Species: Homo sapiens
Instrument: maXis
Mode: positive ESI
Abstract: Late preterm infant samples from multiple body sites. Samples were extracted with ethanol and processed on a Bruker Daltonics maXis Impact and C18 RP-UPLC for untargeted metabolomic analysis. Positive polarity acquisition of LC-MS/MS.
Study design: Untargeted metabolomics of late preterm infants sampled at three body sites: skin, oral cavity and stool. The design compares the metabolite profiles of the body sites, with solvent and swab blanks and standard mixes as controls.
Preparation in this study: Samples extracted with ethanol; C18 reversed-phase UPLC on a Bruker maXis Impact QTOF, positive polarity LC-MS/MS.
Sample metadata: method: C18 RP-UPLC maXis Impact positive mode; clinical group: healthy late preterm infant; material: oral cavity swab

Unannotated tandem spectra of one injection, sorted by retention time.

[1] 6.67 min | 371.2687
{"masses": [105.0309, 149.0553, 149.1307, 163.0728, 371.2694], "heights": [18, 11, 2, 10, 100]}

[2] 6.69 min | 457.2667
{"masses": [105.0325, 313.1573, 454.1793, 455.1807, 457.2665], "heights": [1, 2, 5, 1, 100]}

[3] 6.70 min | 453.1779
{"masses": [89.0573, 105.0310, 145.1192, 149.0567, 155.0665, 157.0810, 163.1288, 173.0760, 215.0183, 285.0579, 295.0649, 311.0372, 317.1889, 453.1772], "heights": [6, 9, 8, 6, 17, 7, 8, 5, 4, 4, 11, 4, 4, 100]}

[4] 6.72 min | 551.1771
{"masses": [105.0308, 149.0560, 150.0595, 163.0706, 193.0817, 333.0864, 548.3691], "heights": [12, 100, 10, 2, 7, 1, 2]}

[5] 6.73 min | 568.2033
{"masses": [86.0950, 105.0306, 149.0560, 150.0590, 163.0709, 193.0830, 194.0825, 199.1751, 227.1697, 228.1712, 233.0714, 295.0661, 340.2498, 453.3341], "heights": [2, 13, 100, 8, 5, 10, 2, 8, 12, 2, 4, 2, 8, 2]}

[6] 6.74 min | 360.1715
{"masses": [77.0364, 95.0464, 105.0306, 106.0341, 160.9871, 163.0714, 164.0749, 178.9975, 197.0077, 215.0177], "heights": [1, 2, 99, 8, 2, 100, 9, 4, 7, 12]}

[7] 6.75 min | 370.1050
{"masses": [77.0370, 95.0463, 105.0307, 106.0335, 150.9803, 163.0710, 164.0740, 209.0203, 212.9804, 253.0091, 311.0512, 317.0019, 367.1359, 368.1400], "heights": [2, 3, 100, 6, 3, 40, 3, 3, 2, 7, 2, 2, 1, 1]}

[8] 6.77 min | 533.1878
{"masses": [105.0307, 163.0714, 164.0746, 197.0075, 215.0176, 301.1023, 362.1194, 381.0918, 399.1017, 400.1050, 503.1256, 504.1287, 521.1353, 522.1390], "heights": [95, 100, 12, 9, 15, 27, 72, 14, 52, 12, 78, 24, 29, 9]}

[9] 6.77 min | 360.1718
{"masses": [77.0366, 95.0467, 105.0307, 106.0342, 160.9869, 163.0714, 164.0747, 178.9974, 197.0071, 215.0174], "heights": [1, 2, 97, 7, 2, 100, 9, 4, 7, 12]}

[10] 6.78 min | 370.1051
{"masses": [77.0377, 95.0465, 105.0305, 106.0339, 150.9807, 163.0715, 164.0741, 209.0187, 212.9775, 253.0093, 254.0146, 311.0505, 317.0030, 357.0358], "heights": [2, 4, 100, 9, 3, 39, 4, 4, 2, 9, 1, 2, 2, 2]}

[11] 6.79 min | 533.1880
{"masses": [105.0306, 163.0714, 164.0749, 197.0077, 215.0176, 301.1022, 362.1189, 363.1217, 381.0917, 399.1014, 400.1059, 503.1255, 504.1286, 521.1352], "heights": [92, 100, 12, 8, 14, 26, 65, 8, 13, 53, 11, 78, 24, 24]}

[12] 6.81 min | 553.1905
{"masses": [105.0298, 106.0452, 149.0568, 163.0728, 189.1044, 193.0777, 233.0733, 293.2044, 333.0857, 334.0898, 388.2940, 431.1550, 432.1588, 553.1903], "heights": [4, 3, 13, 9, 1, 2, 2, 2, 28, 5, 2, 17, 4, 100]}

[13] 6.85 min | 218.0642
{"masses": [77.0372, 95.0459, 105.0311, 132.9718, 148.9858, 150.9809, 151.9827, 160.9859, 168.9894, 178.9978, 197.0078, 212.9826, 215.0174, 216.0231], "heights": [11, 15, 100, 8, 6, 49, 8, 14, 16, 29, 52, 7, 90, 11]}

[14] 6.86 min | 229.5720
{"masses": [56.9620, 77.0360, 95.0460, 105.0315, 106.0335, 116.9962, 160.9866, 163.0721, 178.9973, 179.9992, 197.0075, 198.0112, 215.0170, 216.0202], "heights": [2, 5, 16, 77, 5, 4, 14, 3, 35, 3, 65, 4, 100, 7]}

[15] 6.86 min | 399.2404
{"masses": [105.0299, 163.0716, 164.0723, 199.0668, 215.0174, 379.3013], "heights": [47, 100, 3, 3, 3, 3]}

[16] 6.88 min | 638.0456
{"masses": [89.0574, 102.0642, 121.0612, 133.0826, 144.0732, 166.0867, 177.1076, 188.0982, 247.1992, 291.2236, 337.1947, 407.1935, 451.2165, 495.2417], "heights": [55, 19, 25, 100, 24, 31, 61, 19, 39, 35, 52, 31, 30, 22]}

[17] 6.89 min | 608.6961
{"masses": [89.0574, 102.0650, 121.0613, 124.0774, 133.0823, 144.0740, 165.0864, 166.0874, 177.1078, 247.1992, 291.2246, 407.1930, 451.2180, 495.2429], "heights": [58, 16, 39, 17, 100, 36, 15, 29, 56, 54, 28, 32, 35, 24]}

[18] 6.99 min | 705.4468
{"masses": [89.0615, 121.0679, 133.0890, 144.0811, 177.1169, 247.2122, 291.2386, 365.1444, 407.2139, 451.2411, 702.4310, 702.9344, 703.4347, 705.4407], "heights": [7, 4, 13, 4, 6, 8, 6, 11, 3, 3, 12, 10, 5, 100]}

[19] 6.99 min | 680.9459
{"masses": [89.0617, 121.0672, 133.0889, 144.0802, 165.0950, 166.0952, 177.1165, 247.2120, 291.2392, 337.1123, 365.1448, 407.2141, 451.2406, 495.2689], "heights": [51, 31, 100, 26, 22, 21, 49, 67, 44, 34, 79, 21, 25, 18]}

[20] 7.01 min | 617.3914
{"masses": [89.0614, 121.0673, 133.0887, 177.1159, 247.2112, 291.2387, 407.2142, 451.2404, 540.0175, 558.0284, 614.3754, 614.8770, 615.3781, 617.3845], "heights": [6, 5, 10, 5, 6, 4, 3, 3, 6, 3, 18, 11, 5, 100]}

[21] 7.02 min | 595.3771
{"masses": [89.0613, 121.0675, 133.0890, 144.0804, 165.0956, 177.1165, 247.2116, 291.2389, 407.2143, 451.2418, 592.3621, 592.8646, 593.3658, 595.3712], "heights": [6, 5, 9, 2, 2, 4, 7, 3, 2, 2, 16, 11, 6, 100]}

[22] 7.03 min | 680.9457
{"masses": [89.0614, 121.0673, 133.0887, 144.0803, 166.0947, 177.1158, 247.2112, 291.2394, 337.1129, 338.1169, 365.1442, 366.1480, 407.2127, 451.2398], "heights": [22, 14, 42, 13, 11, 16, 26, 19, 39, 9, 100, 21, 9, 9]}

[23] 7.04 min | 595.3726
{"masses": [89.0614, 121.0674, 133.0887, 144.0802, 165.0948, 177.1165, 247.2108, 291.2391, 407.2119, 451.2392, 592.3606, 592.8640, 593.3643, 595.3704], "heights": [5, 4, 8, 3, 2, 4, 7, 3, 2, 3, 17, 12, 6, 100]}

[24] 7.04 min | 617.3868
{"masses": [89.0618, 121.0670, 133.0884, 177.1154, 247.2102, 291.2387, 451.2406, 477.9986, 540.0165, 558.0284, 614.3752, 614.8769, 615.3787, 617.3846], "heights": [6, 4, 10, 6, 6, 3, 3, 4, 11, 4, 16, 12, 5, 100]}

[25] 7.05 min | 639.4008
{"masses": [89.0612, 121.0672, 133.0883, 144.0804, 166.0947, 177.1155, 247.2118, 291.2386, 407.2130, 451.2405, 636.3881, 636.8910, 637.3909, 639.3979], "heights": [6, 4, 9, 4, 3, 4, 5, 4, 3, 3, 15, 10, 5, 100]}

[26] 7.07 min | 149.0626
{"masses": [77.0405, 95.0510, 105.0365, 106.0401, 149.0612], "heights": [22, 33, 100, 10, 14]}

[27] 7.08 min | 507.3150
{"masses": [89.0617, 121.0663, 133.0881, 149.0996, 247.2110, 251.0867, 277.1021, 291.2386, 407.2166, 451.2375, 504.3048, 504.8083, 505.3086, 507.3166], "heights": [9, 7, 9, 3, 6, 3, 3, 3, 4, 4, 23, 18, 14, 100]}

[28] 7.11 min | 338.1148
{"masses": [81.0713, 105.0364, 121.1041, 163.0762, 183.1447, 215.0262, 215.0630, 255.0976, 278.2529, 296.2649, 338.1162], "heights": [24, 45, 25, 21, 23, 35, 21, 23, 26, 26, 100]}

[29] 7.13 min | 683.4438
{"masses": [89.0613, 121.0672, 133.0881, 177.1158, 247.2117, 291.2364, 337.1111, 338.1146, 365.1430, 366.1467, 367.1472, 385.1847, 680.4239, 683.4454], "heights": [2, 1, 3, 2, 1, 1, 3, 3, 7, 7, 2, 2, 1, 100]}

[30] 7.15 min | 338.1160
{"masses": [105.0365, 227.1117, 251.0831, 277.1057, 338.1150], "heights": [28, 28, 31, 24, 100]}

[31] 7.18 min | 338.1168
{"masses": [95.0873, 105.0339, 163.0311, 205.0999, 207.0587, 233.0760, 251.0896, 277.0984, 318.7120, 335.2004, 338.1180], "heights": [27, 28, 31, 31, 37, 28, 58, 27, 20, 23, 100]}

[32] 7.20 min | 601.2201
{"masses": [89.0621, 133.0893, 163.0795, 177.1181, 233.0847, 234.0898, 261.1153, 365.1451, 381.1052, 382.1088, 479.1800, 480.1812, 599.3718, 601.2203], "heights": [1, 4, 1, 2, 23, 2, 1, 3, 27, 5, 4, 1, 2, 100]}

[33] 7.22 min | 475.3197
{"masses": [89.0618, 133.0917, 177.1151, 411.1351, 431.1642, 433.2011, 449.1740, 450.8030, 472.3109, 472.8143, 473.3153, 473.3563, 473.8107, 475.3203], "heights": [9, 7, 4, 3, 2, 3, 5, 2, 28, 21, 9, 32, 3, 100]}

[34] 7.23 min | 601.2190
{"masses": [89.0615, 133.0894, 177.1161, 233.0839, 234.0888, 261.1168, 365.1446, 381.1040, 382.1077, 421.1356, 479.1787, 480.1821, 599.3724, 601.2190], "heights": [2, 2, 1, 17, 2, 2, 2, 19, 4, 1, 13, 3, 1, 100]}

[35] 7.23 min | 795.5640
{"masses": [133.0890, 177.1169, 792.6057, 793.5491, 795.5637], "heights": [2, 1, 1, 3, 100]}

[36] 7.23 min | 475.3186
{"masses": [89.0615, 133.0891, 144.0808, 177.1185, 207.0584, 251.0895, 262.1312, 289.1708, 449.1756, 472.3092, 472.8126, 473.3127, 473.3553, 475.3187], "heights": [7, 11, 3, 4, 3, 3, 3, 3, 3, 35, 15, 9, 38, 100]}

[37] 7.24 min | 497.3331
{"masses": [85.1026, 89.0621, 133.0905, 144.0800, 177.1169, 207.0572, 251.0860, 333.1988, 415.1931, 433.2020, 494.3214, 494.8249, 495.3233, 497.3321], "heights": [2, 10, 9, 2, 5, 2, 3, 3, 4, 5, 18, 20, 8, 100]}

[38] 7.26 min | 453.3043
{"masses": [89.0613, 133.0885, 177.1184, 233.0704, 251.0846, 277.1011, 296.1931, 333.1954, 428.2821, 428.7837, 450.2957, 450.7980, 451.2986, 453.3034], "heights": [8, 10, 4, 3, 6, 3, 3, 3, 4, 4, 45, 29, 8, 100]}

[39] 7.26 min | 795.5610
{"masses": [133.0889, 793.5376, 795.5609], "heights": [1, 1, 100]}

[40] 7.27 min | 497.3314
{"masses": [71.0864, 85.1042, 89.0617, 133.0887, 177.1146, 289.1671, 415.1916, 433.2022, 494.3214, 494.5782, 494.8227, 495.3229, 495.8241, 497.3314], "heights": [2, 3, 7, 9, 4, 1, 4, 5, 16, 2, 14, 5, 2, 100]}

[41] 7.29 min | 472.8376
{"masses": [71.0873, 89.0459, 89.0620, 133.0886, 144.0790, 154.0889, 177.1158, 221.0515, 233.0727, 251.0859, 277.1003, 449.1750, 450.2947, 450.7961], "heights": [19, 21, 100, 78, 24, 24, 47, 29, 22, 31, 29, 16, 31, 20]}

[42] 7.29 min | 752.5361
{"masses": [749.5182, 752.5372], "heights": [1, 100]}

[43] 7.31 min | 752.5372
{"masses": [751.5332, 752.5370], "heights": [100, 39]}

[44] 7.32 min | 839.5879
{"masses": [89.0612, 133.0878, 177.1148, 835.6313, 836.6381, 837.5734, 839.5884], "heights": [1, 1, 1, 1, 1, 3, 100]}

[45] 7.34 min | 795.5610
{"masses": [133.0883, 792.6096, 795.5617], "heights": [1, 1, 100]}

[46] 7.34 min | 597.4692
{"masses": [71.0878, 85.1034, 87.0467, 89.0617, 97.1031, 99.1186, 113.1354, 133.0889, 134.0918, 177.1161, 183.2155, 221.1439, 415.2639, 595.3885], "heights": [11, 18, 6, 64, 7, 6, 7, 100, 6, 33, 6, 10, 6, 12]}

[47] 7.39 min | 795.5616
{"masses": [133.0884, 795.5612], "heights": [1, 100]}

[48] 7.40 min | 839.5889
{"masses": [89.0609, 133.0887, 177.1155, 835.6419, 836.6429, 839.5887], "heights": [1, 1, 1, 1, 1, 100]}

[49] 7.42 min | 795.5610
{"masses": [133.0887, 795.5615], "heights": [1, 100]}

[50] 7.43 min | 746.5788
{"masses": [85.1031, 89.0616, 113.1351, 117.0935, 127.1503, 133.0887, 177.1162, 183.2153, 221.1431, 271.2693, 315.2976, 729.5524, 730.5548, 746.5797], "heights": [8, 51, 8, 7, 9, 100, 58, 22, 12, 12, 12, 23, 10, 53]}

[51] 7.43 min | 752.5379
{"masses": [751.5352, 752.5386], "heights": [100, 39]}

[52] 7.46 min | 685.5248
{"masses": [71.0874, 85.1027, 87.0459, 89.0616, 117.0927, 127.1507, 133.0887, 134.0924, 177.1161, 183.2154, 221.1425, 227.2425, 362.2405, 384.2500], "heights": [7, 11, 5, 63, 8, 8, 100, 7, 48, 17, 9, 5, 6, 6]}

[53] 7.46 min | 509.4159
{"masses": [71.0877, 85.1029, 89.0614, 133.0886, 134.0929, 177.1157, 183.2156, 274.1861, 283.1835, 296.1998, 296.7007, 318.2126, 327.2090, 340.2253], "heights": [8, 24, 90, 100, 10, 39, 8, 10, 7, 18, 9, 12, 7, 10]}

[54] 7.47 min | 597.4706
{"masses": [71.0884, 85.1029, 89.0616, 113.1341, 117.0936, 127.1499, 133.0889, 177.1165, 183.2160, 318.2136, 340.2277, 384.2542, 384.7566, 415.2641], "heights": [6, 16, 66, 6, 6, 5, 100, 40, 10, 8, 5, 20, 8, 6]}

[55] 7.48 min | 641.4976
{"masses": [85.1024, 89.0615, 127.1508, 133.0888, 134.0932, 177.1160, 183.2150, 221.1441, 325.2055, 326.2097, 337.1131, 338.1165, 428.2809, 428.7845], "heights": [13, 70, 7, 100, 8, 42, 14, 9, 57, 8, 39, 7, 21, 9]}

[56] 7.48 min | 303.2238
{"masses": [71.0147, 89.0253, 90.0292, 99.0103, 145.0891, 179.0046, 223.0310, 249.0433, 277.1388], "heights": [31, 100, 5, 6, 20, 4, 3, 3, 3]}

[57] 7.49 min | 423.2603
{"masses": [134.9871, 152.9983, 154.0016, 162.9829, 163.9862, 171.0095, 180.9939, 181.9974, 182.9984, 199.0050, 237.0580, 255.0690, 311.1326], "heights": [10, 42, 1, 32, 1, 1, 100, 4, 1, 16, 4, 1, 1]}

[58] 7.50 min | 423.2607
{"masses": [134.9871, 152.9983, 154.0016, 162.9830, 163.9865, 171.0092, 180.9940, 181.9976, 182.9982, 199.0048, 237.0582, 255.0686, 311.1334], "heights": [11, 47, 2, 35, 1, 1, 100, 4, 1, 16, 4, 1, 1]}

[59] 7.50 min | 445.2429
{"masses": [179.0724, 259.0407, 315.1044, 333.1151, 343.1724, 371.1691, 389.1790, 443.3449, 445.2427], "heights": [4, 3, 4, 3, 1, 1, 6, 100, 13]}

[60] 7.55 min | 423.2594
{"masses": [85.1026, 89.0613, 133.0882, 134.9865, 152.9979, 154.0016, 162.9825, 163.9860, 171.0090, 180.9934, 181.9964, 182.9980, 199.0043, 237.0570], "heights": [1, 5, 3, 11, 53, 2, 34, 2, 1, 100, 4, 1, 17, 4]}

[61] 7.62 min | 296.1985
{"masses": [126.0470, 161.0689, 163.0310, 181.0426, 183.0821, 189.0487, 205.0956, 207.0585, 225.0702, 233.0750, 251.0851, 274.1883, 277.1017, 296.1982], "heights": [14, 40, 27, 30, 34, 12, 32, 70, 19, 45, 75, 13, 48, 100]}

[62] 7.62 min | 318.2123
{"masses": [105.0347, 106.0387, 149.0620, 150.0653, 161.0681, 183.0798, 189.0468, 205.0956, 207.0571, 227.1094, 233.0742, 251.0842, 277.1017, 318.2129], "heights": [30, 18, 67, 63, 24, 22, 16, 22, 50, 20, 32, 47, 28, 100]}

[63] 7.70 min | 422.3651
{"masses": [85.1031, 89.0610, 105.0371, 133.0878, 134.0919, 134.9863, 151.0992, 152.9976, 162.9826, 179.0042, 180.9924, 181.9950, 199.0034, 239.1522], "heights": [10, 40, 7, 26, 6, 18, 6, 50, 41, 5, 100, 6, 22, 10]}

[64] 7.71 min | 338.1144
{"masses": [105.0357, 161.0655, 189.0453, 207.0589, 215.0239, 225.0686, 233.0687, 249.1243, 251.0830, 277.1003, 285.0751, 338.1137], "heights": [12, 17, 15, 21, 11, 11, 12, 18, 32, 18, 14, 100]}

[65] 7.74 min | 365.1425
{"masses": [105.0359, 145.1231, 163.0767, 197.0151, 201.0873, 201.1512, 215.0254, 219.0952, 237.1064, 243.1028, 251.0499, 255.1191, 275.1220, 365.1436], "heights": [6, 6, 4, 4, 4, 7, 5, 11, 34, 6, 4, 5, 6, 100]}

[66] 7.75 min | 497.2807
{"masses": [89.0623, 133.0874, 215.0248, 293.1370, 367.1390, 367.2224, 395.2102, 396.2161, 441.2132, 442.2179, 494.5772, 495.3693, 495.5783, 497.2810], "heights": [4, 4, 2, 3, 2, 2, 3, 2, 12, 6, 8, 2, 3, 100]}

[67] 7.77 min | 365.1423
{"masses": [105.0347, 179.0052, 183.0760, 219.0939, 237.1039, 243.1012, 365.1421], "heights": [4, 4, 3, 5, 11, 4, 100]}

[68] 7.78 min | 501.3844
{"masses": [261.1133, 441.3270, 498.2847, 499.2882, 499.3806, 501.3848], "heights": [1, 1, 1, 1, 10, 100]}

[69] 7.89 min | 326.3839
{"masses": [85.1018, 97.1044, 149.0620, 184.2076, 186.2242, 187.2285, 215.0275, 285.0694, 326.3835], "heights": [1, 1, 1, 3, 18, 3, 1, 1, 100]}

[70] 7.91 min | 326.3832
{"masses": [85.1031, 184.2098, 186.2248, 187.2274, 215.0242, 326.3837], "heights": [1, 3, 18, 3, 1, 100]}

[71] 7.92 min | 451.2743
{"masses": [89.0613, 133.0883, 177.1145, 239.1523, 395.2108, 451.2724], "heights": [16, 20, 8, 16, 7, 100]}

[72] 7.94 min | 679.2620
{"masses": [337.1096, 338.1136, 339.1190, 365.0260, 365.1418, 366.1451, 367.1487, 677.4921], "heights": [45, 10, 1, 1, 100, 23, 5, 65]}

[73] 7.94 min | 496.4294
{"masses": [89.0610, 133.0890, 177.1138, 195.1184, 283.1796, 494.5793], "heights": [39, 52, 23, 14, 20, 100]}

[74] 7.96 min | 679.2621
{"masses": [133.0883, 243.1010, 337.1099, 338.1140, 339.1142, 365.1419, 366.1463, 367.1463, 677.2459, 677.3867, 677.4921], "heights": [1, 1, 47, 9, 1, 100, 21, 2, 1, 3, 44]}

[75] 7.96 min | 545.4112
{"masses": [117.0955, 133.0882, 175.1358, 233.0809, 233.1810, 331.2157, 337.1096, 338.1134, 389.2560, 447.3003, 505.3454, 542.3306, 543.3915, 545.4109], "heights": [1, 1, 1, 2, 1, 1, 17, 3, 1, 1, 1, 1, 1, 100]}

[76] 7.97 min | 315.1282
{"masses": [77.0400, 105.0349, 106.0376, 149.0621, 150.0656, 215.0228], "heights": [1, 40, 3, 100, 10, 1]}

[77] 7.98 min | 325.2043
{"masses": [137.0033, 186.2227, 197.0163, 215.0280, 323.1834, 325.2043], "heights": [13, 66, 16, 24, 13, 100]}

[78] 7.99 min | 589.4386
{"masses": [81.0702, 133.0883, 157.1034, 393.3578, 411.3682, 412.3725, 413.3714, 429.3801, 589.4377], "heights": [1, 2, 1, 2, 100, 25, 2, 4, 60]}

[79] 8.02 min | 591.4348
{"masses": [81.0716, 133.0872, 157.1036, 333.2870, 393.3572, 411.3686, 412.3713, 413.3735, 429.3771, 589.3307, 589.4359], "heights": [1, 2, 1, 1, 2, 100, 32, 4, 3, 1, 35]}

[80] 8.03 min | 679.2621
{"masses": [337.1096, 338.1118, 339.1197, 365.1413, 366.1447, 367.1484, 677.4902], "heights": [49, 9, 2, 100, 22, 3, 53]}

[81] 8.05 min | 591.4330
{"masses": [81.0695, 89.0615, 157.1042, 159.1238, 163.1122, 317.1729, 337.1133, 393.3542, 403.2401, 411.3687, 412.3729, 413.3720, 429.3813, 589.4371], "heights": [2, 2, 1, 1, 1, 1, 3, 2, 1, 100, 35, 4, 3, 67]}

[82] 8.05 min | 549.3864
{"masses": [233.0828, 337.1085, 338.1111, 546.4145, 547.3002, 547.3708, 547.4133, 549.3852], "heights": [2, 17, 5, 16, 2, 10, 5, 100]}

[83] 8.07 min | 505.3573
{"masses": [101.0606, 156.0776, 502.3898, 503.3413, 503.3834, 505.3565], "heights": [2, 2, 15, 3, 3, 100]}

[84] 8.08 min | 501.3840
{"masses": [101.0605, 121.0695, 261.1174, 315.1835, 498.2896, 498.3770, 499.2876, 499.3280, 499.3830, 501.3837], "heights": [2, 2, 2, 2, 2, 2, 2, 3, 42, 100]}

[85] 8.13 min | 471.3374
{"masses": [113.0279, 139.0048, 185.0119, 203.0223, 215.0253, 251.0509, 261.1182, 307.1174, 363.1794, 419.2426, 427.3362, 469.3218, 471.3371], "heights": [5, 16, 5, 6, 4, 20, 6, 19, 13, 4, 4, 14, 100]}

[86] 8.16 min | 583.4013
{"masses": [117.0947, 175.1364, 203.1154, 267.1584, 337.1100, 475.9996, 558.0255, 580.3911, 580.8923, 581.3632, 583.4019], "heights": [3, 2, 2, 3, 3, 1, 4, 4, 2, 1, 100]}

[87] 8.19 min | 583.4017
{"masses": [267.1618, 337.1109, 447.2972, 558.0228, 580.3912, 581.3947, 583.4008], "heights": [4, 3, 2, 4, 2, 1, 100]}

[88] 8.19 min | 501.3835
{"masses": [442.2197, 498.2847, 498.3601, 499.2870, 499.3813, 501.3810], "heights": [9, 26, 7, 8, 100, 90]}

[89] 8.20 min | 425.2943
{"masses": [133.1026, 149.0654, 152.9979, 162.9819, 180.9928, 181.9930, 199.0032, 425.2934], "heights": [3, 3, 11, 6, 23, 3, 5, 100]}

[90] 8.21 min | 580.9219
{"masses": [152.9957, 162.9803, 180.9923, 191.0133, 199.0031, 216.9946, 219.0059, 235.0023, 244.9890, 262.9983, 267.1631, 319.0627, 337.1074, 449.1991], "heights": [13, 10, 45, 9, 10, 9, 9, 36, 20, 100, 17, 17, 10, 10]}

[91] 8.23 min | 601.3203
{"masses": [177.0303, 179.0705, 259.0382, 315.1018, 316.1048, 443.1859, 471.1831, 499.2509, 501.2657, 527.2459, 528.2503, 545.2578, 546.2632, 601.3199], "heights": [3, 12, 15, 39, 5, 4, 9, 11, 5, 14, 4, 16, 4, 100]}
